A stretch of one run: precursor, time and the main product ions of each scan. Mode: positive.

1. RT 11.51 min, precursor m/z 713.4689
124.937 : 18, 157.082 : 16, 157.120 : 16, 171.149 : 9, 287.091 : 16,
325.309 : 12, 326.307 : 10, 471.015 : 12, 531.258 : 12, 590.980 : 14,
601.524 : 7, 605.430 : 8, 606.015 : 12, 608.400 : 10, 630.420 : 17,
643.539 : 9, 645.558 : 10, 646.493 : 8, 710.619 : 8, 711.257 : 8,
711.511 : 8, 713.467 : 100

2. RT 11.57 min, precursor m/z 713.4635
240.005 : 11, 389.250 : 12, 415.169 : 8, 437.199 : 4, 447.295 : 6,
461.171 : 5, 495.175 : 7, 505.338 : 3, 545.371 : 5, 632.000 : 6,
665.295 : 8, 670.984 : 6, 672.535 : 3, 688.452 : 8, 693.479 : 6,
703.943 : 4, 709.499 : 7, 710.803 : 14, 711.473 : 6, 713.469 : 100

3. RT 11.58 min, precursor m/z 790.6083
184.070 : 9, 420.268 : 10, 421.269 : 4, 570.071 : 3, 659.269 : 3,
722.624 : 100, 723.503 : 3, 723.566 : 4, 723.632 : 48, 724.628 : 7,
734.538 : 4, 779.420 : 4, 788.206 : 4, 788.583 : 9

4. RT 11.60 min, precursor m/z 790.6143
104.004 : 4, 116.072 : 4, 122.008 : 5, 146.022 : 5, 211.117 : 5,
281.300 : 3, 384.243 : 5, 405.272 : 3, 420.274 : 13, 506.251 : 3,
545.202 : 3, 575.498 : 4, 651.375 : 3, 718.598 : 4, 722.624 : 100,
723.629 : 40, 724.623 : 6

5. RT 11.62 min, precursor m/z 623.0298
122.987 : 7, 135.972 : 9, 147.957 : 7, 168.002 : 14, 196.975 : 9,
227.924 : 8, 254.922 : 12, 287.953 : 13, 288.930 : 8, 290.921 : 13,
295.273 : 8, 309.953 : 13, 310.932 : 7, 311.912 : 9, 311.950 : 14,
331.958 : 9, 333.938 : 8, 350.938 : 14, 351.955 : 12, 365.971 : 8,
373.964 : 10, 393.969 : 21, 411.981 : 10, 413.969 : 19, 415.969 : 15,
433.982 : 9, 455.981 : 26, 457.990 : 8, 477.989 : 16, 505.300 : 9,
540.008 : 100, 541.014 : 17, 558.023 : 42, 559.027 : 9, 621.082 : 10,
623.029 : 83

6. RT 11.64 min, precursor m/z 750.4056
117.959 : 4, 136.084 : 5, 295.171 : 5, 328.067 : 4, 452.253 : 4,
649.498 : 4, 655.329 : 5, 659.336 : 3, 693.340 : 3, 703.235 : 4,
709.379 : 100, 710.245 : 4, 710.386 : 37, 711.378 : 67, 712.381 : 16,
713.392 : 6, 713.450 : 4, 716.585 : 5, 747.549 : 8

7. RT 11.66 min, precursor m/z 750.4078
134.982 : 3, 184.067 : 4, 306.224 : 4, 691.507 : 5, 693.373 : 4,
694.443 : 3, 705.503 : 4, 709.394 : 100, 709.734 : 6, 710.272 : 5,
710.406 : 51, 711.387 : 50, 711.474 : 10, 712.396 : 20, 713.426 : 5,
713.472 : 8

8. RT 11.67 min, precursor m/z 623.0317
176.934 : 13, 185.020 : 12, 189.967 : 18, 191.949 : 13, 204.975 : 13,
226.967 : 19, 227.931 : 16, 241.934 : 17, 250.971 : 19, 252.936 : 16,
270.990 : 19, 291.933 : 12, 292.917 : 17, 331.956 : 36, 333.940 : 14,
349.965 : 25, 351.966 : 17, 353.960 : 22, 354.964 : 12, 391.999 : 12,
392.024 : 12, 393.960 : 14, 394.032 : 16, 395.969 : 19, 409.118 : 16,
415.975 : 19, 455.991 : 22, 473.976 : 14, 477.008 : 12, 477.957 : 28,
477.993 : 62, 540.005 : 100, 540.997 : 17, 541.021 : 17, 558.016 : 58,
602.001 : 14

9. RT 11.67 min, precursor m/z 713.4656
315.102 : 7, 321.200 : 7, 622.040 : 19, 645.260 : 7, 671.992 : 8,
711.630 : 6, 713.465 : 100

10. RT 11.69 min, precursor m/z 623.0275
98.979 : 7, 204.995 : 7, 206.972 : 8, 229.915 : 7, 230.927 : 10,
248.997 : 8, 249.904 : 8, 287.944 : 7, 288.945 : 7, 294.931 : 7,
331.924 : 12, 331.957 : 13, 332.948 : 7, 333.954 : 10, 343.301 : 7,
349.977 : 7, 351.950 : 8, 353.969 : 14, 373.967 : 16, 374.974 : 8,
393.971 : 12, 413.974 : 12, 415.978 : 19, 455.996 : 22, 456.984 : 11,
457.982 : 8, 475.996 : 11, 477.995 : 17, 478.970 : 13, 540.009 : 59,
541.008 : 16, 542.010 : 8, 558.015 : 32, 620.346 : 8, 620.854 : 7,
623.026 : 100

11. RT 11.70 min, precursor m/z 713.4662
249.109 : 4, 282.271 : 5, 326.314 : 5, 364.713 : 3, 461.312 : 5,
506.283 : 6, 524.467 : 7, 573.476 : 8, 574.493 : 6, 621.408 : 3,
664.434 : 2, 671.500 : 2, 706.369 : 2, 711.379 : 4, 711.582 : 7,
711.694 : 4, 713.465 : 100

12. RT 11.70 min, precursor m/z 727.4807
157.100 : 6, 251.236 : 6, 277.891 : 6, 309.055 : 4, 369.011 : 6,
391.781 : 4, 453.252 : 5, 458.988 : 9, 562.492 : 8, 575.950 : 3,
583.266 : 9, 586.470 : 5, 685.405 : 8, 685.442 : 11, 686.438 : 19,
708.523 : 4, 723.605 : 8, 725.061 : 3, 725.158 : 8, 725.189 : 8,
725.259 : 4, 725.476 : 25, 725.853 : 11, 727.479 : 100

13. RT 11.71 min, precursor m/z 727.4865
299.108 : 11, 301.142 : 9, 301.176 : 9, 321.244 : 4, 453.269 : 7,
509.354 : 7, 561.311 : 5, 561.498 : 6, 615.323 : 14, 656.211 : 8,
657.575 : 5, 659.445 : 5, 660.265 : 6, 661.468 : 7, 685.418 : 10,
686.445 : 8, 687.451 : 4, 720.811 : 5, 725.178 : 10, 725.483 : 12,
725.827 : 10, 727.480 : 100

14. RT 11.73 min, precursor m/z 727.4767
241.116 : 5, 279.184 : 6, 323.257 : 6, 328.073 : 5, 430.237 : 9,
455.171 : 5, 461.202 : 5, 541.474 : 4, 557.048 : 7, 563.255 : 3,
571.248 : 6, 583.463 : 10, 589.467 : 8, 643.418 : 6, 658.979 : 5,
685.421 : 8, 686.458 : 4, 686.520 : 3, 687.434 : 3, 693.350 : 3,
704.971 : 6, 723.554 : 4, 724.446 : 4, 724.835 : 6, 725.160 : 8,
725.515 : 10, 727.473 : 100

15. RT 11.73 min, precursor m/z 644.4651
177.082 : 10, 276.982 : 15, 285.031 : 5, 366.168 : 13, 392.302 : 9,
449.299 : 7, 480.952 : 11, 506.346 : 8, 508.976 : 9, 511.142 : 5,
517.850 : 10, 523.295 : 11, 602.029 : 4, 606.463 : 7, 625.414 : 5,
640.906 : 11, 644.466 : 100

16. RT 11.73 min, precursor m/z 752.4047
327.077 : 4, 369.323 : 5, 387.274 : 5, 390.081 : 5, 408.320 : 4,
455.244 : 6, 579.364 : 14, 587.548 : 12, 630.505 : 5, 654.372 : 4,
682.275 : 4, 684.947 : 6, 692.508 : 4, 693.357 : 5, 705.437 : 7,
705.495 : 7, 705.536 : 6, 706.517 : 5, 709.387 : 100, 710.371 : 26,
711.384 : 33, 712.343 : 5, 712.392 : 23, 712.477 : 5, 713.006 : 4,
713.102 : 5, 713.368 : 6, 713.413 : 10, 713.461 : 18, 714.466 : 8,
716.534 : 7, 748.616 : 4, 748.962 : 5, 750.297 : 8, 750.409 : 4,
750.532 : 6

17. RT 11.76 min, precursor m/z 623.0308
115.967 : 11, 123.008 : 9, 124.993 : 10, 125.993 : 11, 225.934 : 9,
226.974 : 9, 228.912 : 9, 287.951 : 11, 289.946 : 22, 291.935 : 11,
310.017 : 11, 311.955 : 9, 312.962 : 8, 331.952 : 9, 333.949 : 25,
351.954 : 12, 372.019 : 12, 393.969 : 17, 395.960 : 15, 413.973 : 34,
415.969 : 15, 455.993 : 32, 457.988 : 18, 476.000 : 28, 477.917 : 10,
477.985 : 53, 478.987 : 9, 494.008 : 9, 521.001 : 9, 525.069 : 13,
540.009 : 62, 558.005 : 43, 559.019 : 15, 577.262 : 9, 620.601 : 10,
623.029 : 100

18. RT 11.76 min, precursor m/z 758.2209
148.062 : 12, 149.049 : 31, 151.025 : 17, 167.077 : 16, 184.074 : 72,
195.007 : 19, 222.090 : 31, 223.276 : 15, 225.038 : 18, 231.170 : 13,
239.093 : 44, 281.048 : 46, 283.060 : 17, 299.059 : 100, 300.071 : 15,
326.976 : 11, 340.999 : 22, 355.068 : 35, 356.059 : 19, 357.074 : 19,
359.031 : 26, 360.032 : 16, 389.261 : 15, 414.977 : 11, 415.048 : 29,
416.037 : 11, 417.018 : 12, 429.089 : 22, 439.225 : 11, 461.216 : 11,
503.104 : 16, 601.325 : 13, 713.473 : 21, 714.483 : 20, 715.402 : 13,
756.505 : 12

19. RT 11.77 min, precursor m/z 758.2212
147.065 : 36, 149.038 : 20, 167.059 : 15, 175.000 : 17, 184.072 : 41,
221.086 : 40, 222.080 : 14, 225.016 : 13, 225.046 : 42, 239.095 : 33,
240.097 : 16, 266.995 : 16, 281.017 : 14, 281.047 : 78, 282.048 : 41,
285.028 : 12, 286.009 : 22, 299.060 : 100, 300.053 : 19, 326.962 : 13,
330.852 : 14, 341.014 : 42, 342.932 : 14, 344.102 : 16, 355.069 : 41,
356.064 : 16, 359.028 : 45, 361.026 : 19, 415.040 : 24, 416.035 : 26,
429.078 : 37, 430.089 : 46, 503.102 : 14, 713.450 : 17, 754.296 : 14,
756.496 : 28

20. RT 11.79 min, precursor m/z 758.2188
147.065 : 46, 149.042 : 38, 167.054 : 16, 167.991 : 13, 184.070 : 39,
209.016 : 12, 209.036 : 12, 221.086 : 38, 225.039 : 33, 227.041 : 14,
239.091 : 37, 241.156 : 12, 267.003 : 26, 281.053 : 100, 285.017 : 24,
285.072 : 12, 299.059 : 94, 300.052 : 14, 301.069 : 14, 341.019 : 28,
342.008 : 14, 355.070 : 30, 356.069 : 23, 359.019 : 29, 359.068 : 18,
360.009 : 30, 361.030 : 26, 415.039 : 49, 429.078 : 15, 430.100 : 29,
503.114 : 26, 504.091 : 21, 625.033 : 17, 695.440 : 13, 713.465 : 20,
758.212 : 15

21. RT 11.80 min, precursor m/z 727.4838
157.847 : 2, 175.165 : 4, 232.059 : 3, 328.233 : 3, 330.195 : 2,
420.356 : 2, 454.225 : 2, 461.228 : 5, 467.002 : 3, 468.322 : 2,
504.345 : 2, 521.944 : 2, 561.374 : 3, 561.519 : 2, 590.394 : 2,
621.991 : 2, 641.353 : 1, 642.386 : 1, 644.967 : 3, 665.106 : 3,
675.743 : 2, 680.578 : 1, 681.471 : 3, 681.988 : 2, 685.013 : 1,
685.422 : 3, 686.445 : 2, 707.521 : 1, 708.520 : 2, 711.111 : 1,
724.825 : 8, 724.984 : 2, 725.178 : 6, 725.463 : 3, 725.496 : 7,
727.479 : 100

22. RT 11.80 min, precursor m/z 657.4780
117.966 : 13, 199.136 : 9, 354.969 : 8, 427.021 : 6, 454.934 : 15,
495.149 : 9, 516.847 : 4, 587.558 : 9, 615.048 : 15, 619.483 : 8,
636.078 : 6, 655.010 : 13, 655.392 : 8, 655.582 : 12, 657.481 : 100

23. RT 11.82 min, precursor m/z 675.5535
434.300 : 9, 451.302 : 17, 453.312 : 9, 460.350 : 9, 476.302 : 6,
561.408 : 10, 563.437 : 6, 607.220 : 8, 629.040 : 11, 631.426 : 5,
673.499 : 11, 673.539 : 5, 675.552 : 100

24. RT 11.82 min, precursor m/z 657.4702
115.877 : 81, 193.154 : 61, 217.093 : 56, 271.147 : 74, 282.971 : 55,
323.295 : 88, 330.836 : 67, 376.326 : 50, 393.006 : 39, 453.025 : 49,
455.233 : 47, 460.379 : 41, 487.840 : 20, 517.362 : 42, 523.233 : 29,
567.373 : 54, 572.970 : 36, 577.944 : 53, 592.271 : 24, 617.039 : 27,
654.907 : 100, 655.271 : 87

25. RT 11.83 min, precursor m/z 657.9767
298.165 : 7, 316.120 : 11, 317.199 : 12, 409.213 : 10, 516.345 : 14,
525.186 : 9, 578.971 : 13, 580.413 : 10, 591.276 : 10, 657.977 : 100

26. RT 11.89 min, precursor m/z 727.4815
117.960 : 1, 120.908 : 1, 123.121 : 2, 160.982 : 1, 167.993 : 2,
184.076 : 1, 251.050 : 1, 301.000 : 1, 379.322 : 1, 388.127 : 1,
401.201 : 1, 404.980 : 1, 427.779 : 3, 453.216 : 1, 488.992 : 1,
498.864 : 1, 527.355 : 1, 541.471 : 1, 544.137 : 1, 646.981 : 2,
656.973 : 1, 676.402 : 1, 685.443 : 1, 688.418 : 2, 689.043 : 1,
704.475 : 1, 722.816 : 1, 723.552 : 1, 724.646 : 1, 724.821 : 4,
725.170 : 2, 725.469 : 3, 725.501 : 4, 725.615 : 1, 725.842 : 1,
727.482 : 100

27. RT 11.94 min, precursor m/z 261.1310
154.076 : 12, 154.977 : 12, 177.125 : 9, 183.095 : 6, 184.106 : 8,
259.181 : 9, 261.132 : 100

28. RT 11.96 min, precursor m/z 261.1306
133.974 : 10, 138.100 : 8, 184.097 : 10, 187.054 : 12, 188.116 : 9,
203.156 : 15, 228.890 : 6, 259.102 : 8, 261.130 : 100

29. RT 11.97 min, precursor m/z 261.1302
109.078 : 11, 146.073 : 13, 164.087 : 10, 172.106 : 14, 188.972 : 7,
192.872 : 11, 228.896 : 9, 259.115 : 12, 261.132 : 100

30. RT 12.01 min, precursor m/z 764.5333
146.002 : 9, 153.120 : 10, 164.008 : 19, 165.015 : 12, 167.997 : 11,
211.023 : 8, 251.044 : 16, 265.081 : 7, 328.077 : 10, 368.100 : 7,
453.212 : 18, 453.236 : 17, 454.209 : 8, 455.221 : 10, 487.774 : 9,
532.996 : 7, 563.117 : 10, 575.509 : 9, 579.357 : 31, 599.513 : 11,
621.520 : 8, 622.498 : 13, 656.598 : 8, 677.965 : 7, 705.498 : 89,
706.501 : 22, 706.569 : 7, 707.516 : 8, 719.448 : 8, 724.974 : 6,
727.489 : 100, 728.496 : 15, 761.700 : 7, 762.523 : 9, 763.018 : 11,
764.522 : 22

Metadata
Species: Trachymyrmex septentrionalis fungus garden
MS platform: maXis
Study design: Fungus garden extracts from Trachymyrmex septentrionalis ant colonies were profiled by LC-MS/MS to test an ion identity networking workflow. The design is observational across colonies, with methanol blanks and a standard mix.
Run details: method: reverse phase C18, ESI positive, maXis Q-TOF; latitude and longitude as deposited: 33.08 N, 81.77 W; extract: dichloromethane-methanol 2:1; material: fungus garden
Dataset: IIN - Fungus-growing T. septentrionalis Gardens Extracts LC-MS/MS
